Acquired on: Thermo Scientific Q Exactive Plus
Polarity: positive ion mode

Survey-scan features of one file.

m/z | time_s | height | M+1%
272.294 | 763 | 7.1e5 | -
895.409 | 763 | 6.9e5 | 59
105.070 | 763 | 6.9e5 | -
129.054 | 763 | 6.5e5 | -
283.048 | 763 | 6.4e5 | -
917.423 | 763 | 5.9e5 | -
939.436 | 763 | 5.8e5 | 99
94.598 | 763 | 5.7e5 | -
277.095 | 763 | 5.3e5 | -
120.025 | 763 | 5.1e5 | -
254.584 | 763 | 4.5e5 | -
376.083 | 763 | 4.5e5 | -
533.328 | 763 | 4.5e5 | -
460.268 | 764 | 2.9e6 | 25
556.367 | 764 | 8.1e5 | -
511.346 | 764 | 8.0e5 | 26
873.396 | 764 | 7.7e5 | 122
446.252 | 764 | 7.6e5 | -
279.231 | 764 | 7.4e5 | -
851.885 | 764 | 5.6e5 | -
500.342 | 764 | 5.3e5 | -
522.354 | 764 | 4.9e5 | -
97.424 | 764 | 4.6e5 | -
237.067 | 764 | 4.6e5 | -
92.037 | 765 | 2.2e6 | -
107.517 | 765 | 7.3e5 | -
829.370 | 765 | 5.8e5 | 96
478.329 | 765 | 5.2e5 | 43
84.081 | 766 | 1.3e6 | -
417.336 | 766 | 1.2e6 | -
807.357 | 766 | 5.3e5 | 77
183.080 | 766 | 5.3e5 | -
468.279 | 766 | 5.0e5 | -
415.320 | 767 | 9.2e5 | -
90.507 | 767 | 8.5e5 | -
785.344 | 767 | 7.0e5 | 75
440.285 | 767 | 6.6e5 | -
399.325 | 767 | 5.0e5 | -
466.352 | 767 | 1.9e6 | 33
431.315 | 767 | 1.9e6 | 28
